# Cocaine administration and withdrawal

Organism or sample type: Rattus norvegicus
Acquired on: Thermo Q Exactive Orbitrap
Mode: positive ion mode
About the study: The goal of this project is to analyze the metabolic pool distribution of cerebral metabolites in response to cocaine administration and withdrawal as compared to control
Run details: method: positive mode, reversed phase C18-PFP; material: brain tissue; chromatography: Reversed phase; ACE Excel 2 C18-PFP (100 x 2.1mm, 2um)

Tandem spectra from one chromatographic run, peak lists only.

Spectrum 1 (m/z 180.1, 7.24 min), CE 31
m/z:105.2 | I:7
m/z:123.2 | I:4
m/z:132.1 | I:8
m/z:133.1 | I:72
m/z:134.1 | I:76
m/z:135.2 | I:23
m/z:137.1 | I:4
m/z:145.1 | I:4
m/z:147.0 | I:7
m/z:151.0 | I:50
m/z:152.1 | I:14
m/z:161.2 | I:25
m/z:162.0 | I:84
m/z:163.1 | I:100

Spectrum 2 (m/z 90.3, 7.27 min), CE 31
m/z:59.7 | I:3
m/z:61.2 | I:23
m/z:62.2 | I:85
m/z:72.1 | I:100
m/z:73.1 | I:12

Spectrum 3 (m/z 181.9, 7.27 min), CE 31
m/z:133.1 | I:44
m/z:134.1 | I:100
m/z:135.1 | I:41
m/z:136.1 | I:5
m/z:140.2 | I:2
m/z:153.2 | I:4
m/z:154.2 | I:2
m/z:160.9 | I:3
m/z:162.0 | I:3
m/z:163.3 | I:22
m/z:163.9 | I:67

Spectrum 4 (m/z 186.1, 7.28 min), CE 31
m/z:77.1 | I:7
m/z:95.2 | I:9
m/z:104.2 | I:9
m/z:110.1 | I:26
m/z:120.0 | I:12
m/z:123.1 | I:8
m/z:139.1 | I:14
m/z:140.1 | I:5
m/z:143.1 | I:16
m/z:157.1 | I:12
m/z:167.1 | I:46
m/z:168.3 | I:22
m/z:169.1 | I:36
m/z:170.0 | I:100

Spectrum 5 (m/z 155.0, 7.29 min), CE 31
m/z:81.2 | I:4
m/z:93.1 | I:25
m/z:95.2 | I:14
m/z:97.1 | I:8
m/z:108.1 | I:4
m/z:109.1 | I:40
m/z:110.2 | I:15
m/z:111.1 | I:5
m/z:113.2 | I:7
m/z:126.1 | I:8
m/z:127.2 | I:9
m/z:136.0 | I:45
m/z:137.0 | I:100
m/z:138.1 | I:5

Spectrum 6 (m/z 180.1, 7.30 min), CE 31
m/z:105.1 | I:5
m/z:123.2 | I:6
m/z:132.1 | I:6
m/z:133.1 | I:71
m/z:134.1 | I:71
m/z:135.1 | I:17
m/z:145.2 | I:4
m/z:147.0 | I:5
m/z:148.0 | I:3
m/z:151.0 | I:41
m/z:152.1 | I:12
m/z:161.2 | I:29
m/z:162.0 | I:78
m/z:163.1 | I:100

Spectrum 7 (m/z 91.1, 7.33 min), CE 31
m/z:73.1 | I:100

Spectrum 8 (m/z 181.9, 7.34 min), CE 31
m/z:133.1 | I:52
m/z:134.1 | I:100
m/z:135.1 | I:44
m/z:136.2 | I:5
m/z:140.1 | I:2
m/z:153.2 | I:3
m/z:154.2 | I:3
m/z:162.1 | I:4
m/z:163.2 | I:18
m/z:163.9 | I:64
m/z:165.1 | I:3

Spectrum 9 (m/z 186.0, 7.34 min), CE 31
m/z:77.1 | I:6
m/z:95.2 | I:9
m/z:104.1 | I:8
m/z:110.1 | I:31
m/z:120.0 | I:13
m/z:123.1 | I:10
m/z:139.1 | I:16
m/z:143.0 | I:17
m/z:146.1 | I:5
m/z:157.1 | I:12
m/z:167.1 | I:60
m/z:168.3 | I:22
m/z:169.1 | I:43
m/z:170.1 | I:100

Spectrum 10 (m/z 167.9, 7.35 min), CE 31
m/z:105.1 | I:6
m/z:107.2 | I:9
m/z:109.1 | I:5
m/z:121.2 | I:30
m/z:122.2 | I:10
m/z:123.2 | I:13
m/z:125.2 | I:8
m/z:126.1 | I:4
m/z:138.2 | I:4
m/z:139.2 | I:27
m/z:140.2 | I:21
m/z:149.0 | I:49
m/z:150.0 | I:100
m/z:151.0 | I:19

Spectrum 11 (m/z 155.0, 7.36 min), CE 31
m/z:81.2 | I:4
m/z:93.2 | I:18
m/z:95.1 | I:15
m/z:97.2 | I:4
m/z:99.2 | I:4
m/z:108.3 | I:6
m/z:109.1 | I:35
m/z:110.2 | I:14
m/z:111.1 | I:6
m/z:113.1 | I:8
m/z:126.1 | I:5
m/z:127.2 | I:8
m/z:136.0 | I:47
m/z:137.1 | I:100

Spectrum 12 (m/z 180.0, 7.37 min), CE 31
m/z:105.1 | I:6
m/z:123.1 | I:4
m/z:132.3 | I:9
m/z:133.1 | I:86
m/z:134.1 | I:66
m/z:135.2 | I:14
m/z:147.0 | I:14
m/z:150.0 | I:3
m/z:151.0 | I:45
m/z:152.0 | I:16
m/z:160.3 | I:3
m/z:161.1 | I:22
m/z:162.0 | I:60
m/z:163.1 | I:100
